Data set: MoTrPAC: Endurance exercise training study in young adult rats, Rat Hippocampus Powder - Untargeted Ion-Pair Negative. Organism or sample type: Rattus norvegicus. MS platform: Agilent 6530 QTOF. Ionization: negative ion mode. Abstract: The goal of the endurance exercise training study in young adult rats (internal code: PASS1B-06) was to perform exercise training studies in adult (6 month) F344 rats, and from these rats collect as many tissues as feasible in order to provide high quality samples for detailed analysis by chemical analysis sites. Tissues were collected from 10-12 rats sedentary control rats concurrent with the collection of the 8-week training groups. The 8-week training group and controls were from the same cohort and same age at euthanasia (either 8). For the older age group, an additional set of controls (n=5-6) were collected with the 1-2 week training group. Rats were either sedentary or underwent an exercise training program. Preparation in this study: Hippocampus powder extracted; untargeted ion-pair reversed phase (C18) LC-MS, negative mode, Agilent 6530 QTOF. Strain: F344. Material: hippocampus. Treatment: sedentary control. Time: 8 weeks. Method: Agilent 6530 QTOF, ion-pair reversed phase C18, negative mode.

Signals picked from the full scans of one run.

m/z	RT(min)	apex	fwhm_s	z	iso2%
995.049	7.03	1.2e3	6	-	-
486.048	7.03	1.1e3	10	-	-
1113.061	7.03	9.7e2	6	-	-
372.917	7.03	9.1e2	6	-	-
947.958	7.03	9.1e2	7	-	-
1155.104	7.03	9.1e2	6	-	-
708.004	7.04	1.8e3	8	-	-
693.988	7.04	1.4e3	5	-	-
550.112	7.04	1.3e3	7	-	-
799.961	7.04	1.3e3	9	-	-
608.956	7.04	1.3e3	9	-	-
835.958	7.04	1.2e3	8	-	-
917.975	7.04	1.1e3	8	-	-
1165.024	7.04	1.1e3	8	-	-
1087.954	7.04	1.0e3	4	-	-
1052.951	7.04	1.0e3	23	-	-
96.970	7.06	3.1e3	12	-	-
222.978	7.06	1.5e3	9	-	-
1037.932	7.06	1.4e3	11	-	-
983.992	7.06	1.2e3	10	-	-
618.883	7.06	1.0e3	10	-	-
474.984	7.06	9.4e2	9	-	-
378.936	7.08	1.6e3	10	-	-
474.977	7.08	1.5e3	12	-	-
512.913	7.08	1.3e3	7	-	-
506.894	7.08	1.2e3	7	-	-
482.943	7.08	1.1e3	7	-	-
210.911	7.09	2.7e3	15	-	-
496.964	7.09	1.2e3	8	-	-
364.919	7.09	9.1e2	6	-	-
362.988	7.11	1.6e3	10	-	-
672.260	7.13	1.8e3	7	-	-
341.006	7.13	1.7e3	12	-	-
347.103	7.14	4.2e3	6	-	-
1010.212	7.14	4.0e3	5	1	20
914.102	7.14	3.2e3	9	-	-
1032.192	7.14	2.5e3	4	-	-
930.057	7.14	2.5e3	6	-	-
328.937	7.14	2.5e3	12	-	-
818.058	7.14	2.4e3	10	-	-
908.070	7.14	2.4e3	5	-	-
991.166	7.14	2.1e3	4	-	-
459.030	7.14	1.6e3	7	-	-
1048.078	7.14	1.1e3	6	-	-
1028.036	7.14	9.1e2	10	-	-
894.051	7.16	2.4e3	11	-	-
832.102	7.16	2.3e3	8	1	-
812.043	7.16	1.9e3	8	-	-
906.135	7.16	1.8e3	7	1	-
696.008	7.16	9.0e2	10	-	-
468.130	7.18	2.4e3	9	-	-
652.046	7.18	2.2e3	7	-	-
612.072	7.18	1.9e3	10	2	-
820.090	7.18	1.6e3	12	-	-
962.594	7.18	1.1e3	8	-	-
699.081	7.18	1.1e3	9	-	-
408.012	7.18	1.0e3	10	-	-
809.155	7.18	1.0e3	10	-	-
1147.192	7.18	9.4e2	8	-	-
1071.634	7.18	9.2e2	5	-	-
1012.631	7.19	2.4e3	8	2	-
864.124	7.19	1.9e3	9	-	-
700.075	7.19	1.6e3	11	-	-
1016.640	7.19	1.1e3	8	-	-
1131.611	7.19	9.9e2	8	-	-
1072.624	7.19	9.7e2	5	-	-
1114.114	7.19	9.4e2	7	-	-
638.024	7.21	3.1e3	11	1	-
982.153	7.21	2.2e3	9	1	-
954.615	7.21	1.9e3	9	2	-
655.995	7.21	1.4e3	9	-	-
1131.237	7.21	1.1e3	8	-	-
718.021	7.21	1.0e3	10	-	-
601.579	7.21	9.5e2	7	-	-
730.087	7.21	9.4e2	10	-	-
1082.619	7.21	9.2e2	10	2	-
601.079	7.23	3.7e3	7	-	-
576.030	7.23	3.6e3	11	1	48
698.078	7.23	3.5e3	11	-	-
952.136	7.23	1.9e3	9	1	-
1064.626	7.23	1.6e3	9	2	-
319.043	7.23	1.2e3	6	-	-
902.091	7.23	1.1e3	9	-	-
1015.639	7.24	3.7e3	8	2	-
726.041	7.24	2.4e3	14	-	-
856.098	7.24	1.4e3	13	-	-
766.088	7.24	1.2e3	10	-	-
210.912	7.24	1.2e3	7	-	-
270.932	7.24	1.1e3	11	-	-
821.094	7.24	1.1e3	9	-	-
802.059	7.24	9.1e2	9	-	-
802.020	7.26	1.9e3	10	-	-
826.109	7.26	1.5e3	12	-	-
508.109	7.28	1.5e3	7	-	-
804.039	7.28	1.2e3	9	-	-
322.045	7.29	3.5e3	9	1	-
61.989	7.29	3.1e3	15	-	-
603.049	7.29	1.5e3	14	-	-
783.062	7.29	1.5e3	16	-	-
566.106	7.29	1.2e3	10	-	-
842.073	7.29	1.1e3	15	-	-
692.112	7.29	1.0e3	7	-	-
259.023	7.31	2.8e3	10	-	-
1105.108	7.31	1.9e3	8	1	-
966.093	7.31	1.9e3	7	1	-
1042.080	7.31	1.4e3	4	-	-
1064.072	7.31	1.3e3	10	-	-
426.030	7.31	1.2e3	16	-	-
519.052	7.33	3.2e3	7	-	-
645.095	7.33	3.1e3	9	-	-
1023.101	7.33	1.7e3	7	1	-
1127.093	7.33	1.7e3	11	-	-
407.021	7.33	1.0e3	8	-	-
358.947	7.33	8.9e2	15	-	-
604.056	7.34	2.1e3	8	1	-
1029.115	7.34	2.0e3	9	1	-
960.078	7.34	1.5e3	7	-	-
588.088	7.34	1.3e3	5	-	-
119.948	7.34	9.4e2	13	-	-
502.016	7.38	1.0e3	9	-	-
598.960	7.38	9.2e2	6	-	-
520.997	7.39	1.1e3	11	-	-
404.050	7.39	9.0e2	10	-	-
346.296	7.39	8.8e2	37	-	-
505.000	7.41	2.1e3	10	-	-
463.012	7.41	1.5e3	12	-	-
516.957	7.41	9.7e2	7	-	-
508.031	7.43	1.2e3	9	-	-
381.009	7.43	1.1e3	12	-	-
572.988	7.44	1.6e3	15	-	-
423.001	7.44	1.4e3	13	-	-
498.983	7.44	1.1e3	13	-	-
1008.006	7.44	9.5e2	12	-	-
1051.949	7.46	1.6e3	31	-	-
532.998	7.46	9.5e2	7	-	-
682.967	7.46	9.4e2	23	-	-
229.012	7.48	3.8e3	12	-	-
552.063	7.48	2.1e3	7	-	-
654.987	7.48	8.8e2	5	-	-
489.041	7.49	1.8e3	22	-	-
1024.007	7.49	1.4e3	10	-	-
574.046	7.49	1.4e3	11	-	-
459.031	7.51	3.0e3	6	1	-
103.004	7.51	2.2e3	9	-	-
733.010	7.51	1.8e3	8	-	-
580.129	7.51	1.8e3	9	-	-
502.989	7.51	1.4e3	8	-	-
540.988	7.51	1.4e3	7	-	-
600.972	7.51	1.3e3	9	-	-
465.003	7.51	1.0e3	6	-	-
474.967	7.51	9.6e2	23	-	-
355.004	7.51	9.2e2	6	-	-
481.010	7.53	3.6e3	8	-	-
606.998	7.53	1.7e3	6	-	-
711.029	7.53	1.5e3	4	-	-
87.009	7.53	1.2e3	10	-	-
415.000	7.53	9.5e2	16	-	-
466.182	7.53	9.4e2	9	-	-
616.982	7.53	9.0e2	4	-	-
350.109	7.54	3.1e3	6	-	-
281.082	7.54	1.3e3	7	-	-
600.976	7.54	1.2e3	11	-	-
602.108	7.54	1.1e3	10	-	-
630.990	7.54	1.0e3	12	-	-
763.020	7.54	9.1e2	14	-	-
524.983	7.54	8.9e2	7	-	-
578.995	7.56	1.9e3	6	-	-
497.002	7.56	1.6e3	17	-	-
550.112	7.56	1.1e3	5	-	-
187.982	7.56	1.0e3	11	-	-
116.929	7.59	3.0e3	26	-	-
511.021	7.59	1.9e3	13	-	-
654.993	7.59	1.4e3	8	-	-
566.974	7.61	9.2e2	8	-	-
99.926	7.61	9.1e2	19	-	-
498.989	7.61	8.9e2	7	-	-
221.031	7.63	1.4e3	9	-	-
340.993	7.63	1.1e3	6	-	-
473.031	7.64	1.2e3	8	-	-
688.993	7.64	1.1e3	6	-	-
217.003	7.64	1.0e3	32	-	-
130.945	7.66	4.2e3	13	-	-
423.000	7.66	2.1e3	14	-	-
59.015	7.66	2.0e3	26	-	-
132.924	7.66	1.6e3	13	-	-
490.989	7.66	1.6e3	17	-	-
580.984	7.66	1.3e3	10	-	-
119.947	7.66	1.1e3	6	-	-
536.174	7.66	1.0e3	7	-	-
390.143	7.66	1.0e3	16	-	-
630.098	7.68	2.1e3	7	-	-
505.000	7.68	2.1e3	10	-	-
587.005	7.68	1.6e3	11	-	-
779.185	7.68	1.1e3	4	-	-
456.994	7.68	1.1e3	9	-	-
652.080	7.68	1.1e3	5	-	-
533.002	7.68	1.1e3	12	-	-
577.016	7.68	9.4e2	8	-	-
400.080	7.69	3.1e3	6	1	-
608.117	7.69	2.4e3	6	-	-
482.082	7.69	2.0e3	7	-	-
214.181	7.69	1.9e3	10	-	-
520.997	7.69	1.6e3	13	-	-
174.002	7.69	1.1e3	6	-	-
478.024	7.69	1.1e3	6	-	-
463.075	7.69	1.0e3	6	-	-
555.031	7.69	9.2e2	7	-	-
890.129	7.69	9.2e2	4	-	-
957.973	7.69	8.8e2	12	-	-
660.109	7.71	2.8e3	7	1	-
527.011	7.71	2.0e3	12	-	-
603.002	7.71	1.8e3	6	-	-
704.116	7.71	1.7e3	7	-	-
476.069	7.71	1.7e3	9	-	-
423.026	7.71	1.4e3	10	-	-
480.986	7.71	1.3e3	6	-	-
628.998	7.71	1.1e3	9	-	-
454.173	7.71	1.1e3	10	-	-
372.170	7.71	9.7e2	17	-	-
485.056	7.71	9.1e2	5	-	-
325.015	7.73	2.8e3	7	-	-
438.993	7.73	2.1e3	6	-	-
585.046	7.73	1.7e3	7	-	-
682.091	7.73	1.5e3	7	-	-
541.034	7.74	2.8e3	7	-	-
801.063	7.74	1.2e3	5	-	-
609.014	7.74	1.1e3	8	-	-
578.192	7.74	9.5e2	11	-	-
548.096	7.76	3.4e3	6	-	-
363.008	7.76	2.2e3	7	-	-
78.960	7.76	1.4e3	5	-	-
823.037	7.76	1.2e3	6	-	-
472.984	7.76	1.2e3	7	-	-
1015.027	7.76	1.1e3	4	-	-
494.966	7.76	9.5e2	5	-	-
306.077	7.76	9.4e2	10	-	-
993.039	7.76	9.1e2	6	1	-
168.991	7.78	3.2e3	10	-	-
711.033	7.78	2.9e3	5	-	-
96.970	7.78	2.7e3	10	-	-
570.078	7.78	2.0e3	5	-	-
733.014	7.78	1.5e3	7	-	-
552.952	7.78	1.4e3	9	-	-
903.012	7.78	1.3e3	6	-	-
548.974	7.78	1.2e3	6	-	-
276.942	7.78	1.1e3	11	-	-
830.106	7.78	1.1e3	5	-	-
253.970	7.78	1.0e3	4	-	-
592.059	7.78	1.0e3	8	-	-
376.119	7.78	9.5e2	14	-	-
1089.986	7.78	8.9e2	11	-	-
360.970	7.79	2.7e3	7	-	-
642.982	7.79	1.9e3	5	-	-
812.976	7.79	1.2e3	5	-	-
512.971	7.79	1.0e3	9	-	-
924.995	7.79	9.9e2	5	-	-
338.989	7.81	3.5e3	8	-	-
621.000	7.81	2.8e3	6	-	-
530.970	7.81	2.5e3	8	-	-
775.037	7.84	2.4e3	8	-	-
876.988	7.84	1.5e3	5	-	-
967.018	7.84	1.4e3	8	-	-
1137.016	7.84	9.1e2	9	-	-
702.135	7.84	8.9e2	4	-	-
511.037	7.86	3.2e3	8	1	-
706.990	7.86	2.4e3	8	-	-
1121.058	7.86	2.2e3	5	-	-
929.075	7.88	4.3e3	6	1	-
268.916	7.88	4.1e3	11	-	-
1185.062	7.88	2.7e3	7	1	-
599.986	7.88	2.6e3	7	-	-
1031.027	7.88	2.5e3	8	-	-
1009.045	7.88	2.4e3	6	-	-
797.022	7.88	2.1e3	6	-	-
449.057	7.88	2.1e3	7	-	-
427.014	7.88	1.7e3	7	-	-
429.988	7.88	1.5e3	6	-	-
405.032	7.88	1.5e3	7	-	-
1099.073	7.88	1.5e3	6	-	-
524.982	7.88	1.4e3	7	-	-
898.972	7.88	1.1e3	7	-	-
745.029	7.88	1.1e3	7	-	-
855.009	7.88	1.1e3	11	-	-
959.000	7.88	1.1e3	6	-	-
804.963	7.88	1.0e3	5	-	-
627.065	7.88	1.0e3	8	-	-
345.011	7.89	4.2e3	7	-	-
1015.064	7.89	4.1e3	6	1	-
605.040	7.89	3.5e3	7	-	-
420.999	7.89	3.3e3	7	-	-
422.956	7.89	3.3e3	6	-	-
1163.078	7.89	3.1e3	6	1	-
951.059	7.89	2.9e3	7	1	-
553.049	7.89	2.2e3	5	-	-
691.029	7.89	2.2e3	6	-	-
946.008	7.89	1.9e3	6	-	-
767.021	7.89	1.6e3	7	1	-
1113.037	7.89	1.1e3	6	-	-
1046.987	7.89	1.1e3	7	-	-
542.954	7.89	1.1e3	8	-	-
1135.019	7.89	9.5e2	5	-	-
1091.052	7.89	9.3e2	7	-	-
754.025	7.91	2.2e3	6	1	-
1053.006	7.91	2.0e3	6	-	-
748.001	7.91	1.4e3	7	-	-
789.003	7.91	1.4e3	6	-	-
791.971	7.91	9.8e2	6	-	-
1037.043	7.91	9.8e2	6	-	-
983.994	7.93	2.2e3	15	1	-
503.000	7.93	1.8e3	7	-	-
1010.051	7.96	1.3e3	9	1	-
1093.034	7.98	2.9e3	4	1	-
1078.028	7.98	2.5e3	5	1	-
792.993	7.98	1.5e3	4	-	-
1032.032	7.98	1.5e3	10	-	-
708.020	7.99	4.3e3	5	-	-
1056.042	7.99	3.6e3	6	1	-
1034.061	7.99	3.6e3	5	1	-
1071.051	7.99	3.1e3	5	1	-
607.028	7.99	2.5e3	8	-	-
1065.045	7.99	1.9e3	4	-	-
422.926	7.99	1.7e3	5	-	-
939.002	7.99	1.7e3	4	-	-
902.009	7.99	1.6e3	5	-	-
923.993	7.99	1.4e3	6	-	-
1019.048	7.99	1.3e3	5	-	-
981.951	7.99	1.0e3	5	-	-
829.994	7.99	9.9e2	4	-	-
770.021	7.99	9.0e2	11	-	-
817.000	8.01	4.3e3	5	1	-
517.002	8.01	3.8e3	5	1	-
1049.071	8.01	3.5e3	5	1	-
1043.059	8.01	2.4e3	5	1	-
717.019	8.01	2.2e3	5	-	-
553.994	8.01	1.7e3	5	-	-
880.034	8.01	1.4e3	4	-	-
446.935	8.01	1.3e3	5	-	-
739.121	8.01	1.0e3	4	-	-
851.978	8.01	9.9e2	8	-	-
801.996	8.01	8.8e2	4	-	-
1125.030	8.01	8.8e2	6	-	-
622.037	8.03	4.1e3	5	-	-
1097.064	8.03	3.5e3	4	-	-
763.006	8.03	2.1e3	4	-	-
1139.018	8.03	1.9e3	4	-	-
1148.017	8.03	1.3e3	5	-	-
468.979	8.03	1.3e3	4	-	-
866.983	8.03	1.2e3	5	-	-
832.963	8.03	1.2e3	5	-	-
697.087	8.04	1.4e3	9	-	-
817.056	8.08	3.7e3	6	-	-
622.081	8.08	2.4e3	4	-	-
833.060	8.08	2.2e3	8	1	-
1091.653	8.08	2.0e3	4	-	-
384.033	8.08	1.9e3	5	-	-
749.095	8.08	1.8e3	7	-	-
348.044	8.08	1.5e3	5	-	-
1124.087	8.08	1.4e3	4	1	-
1140.098	8.08	1.4e3	4	-	-
1155.110	8.08	1.3e3	5	-	-
845.060	8.08	1.2e3	5	-	-
1196.079	8.08	1.2e3	5	-	-
982.019	8.08	1.1e3	29	-	-
955.972	8.08	1.0e3	19	-	-
826.050	8.09	2.0e3	5	-	-
1126.116	8.09	1.8e3	5	-	-
811.039	8.09	1.7e3	5	-	-
1148.099	8.09	1.6e3	5	-	-
916.276	8.09	1.3e3	6	-	-
785.039	8.09	1.3e3	5	-	-
902.043	8.09	1.0e3	6	-	-
839.040	8.09	9.5e2	8	-	-
854.049	8.11	1.3e3	5	-	-
770.074	8.11	1.2e3	6	-	-
848.033	8.11	1.2e3	7	-	-
996.003	8.11	9.7e2	5	-	-
469.026	8.11	8.8e2	11	-	-
852.036	8.13	1.1e3	7	-	-
532.003	8.13	1.0e3	8	-	-
1033.985	8.19	9.3e2	12	-	-
587.002	8.31	1.0e3	12	-	-
59.014	8.31	9.7e2	23	-	-
134.047	8.33	1.1e3	11	-	-
161.914	8.34	1.1e3	11	-	-
61.989	8.38	3.9e3	15	-	-
116.929	8.38	1.0e3	15	-	-
507.976	8.38	9.1e2	7	-	-
130.944	8.44	1.6e3	11	-	-
445.033	8.47	1.4e3	17	-	-
813.073	8.49	4.3e3	15	-	-
1079.138	8.49	4.1e3	13	-	-
526.028	8.49	4.0e3	16	-	-
1056.188	8.49	3.3e3	10	-	-
794.060	8.49	3.1e3	14	-	-
504.046	8.49	3.1e3	13	-	-
1070.650	8.49	2.8e3	10	1	-
1163.105	8.49	2.7e3	4	-	-
738.085	8.49	2.6e3	13	-	-
516.052	8.49	2.1e3	9	-	-
1082.138	8.49	1.9e3	10	-	-
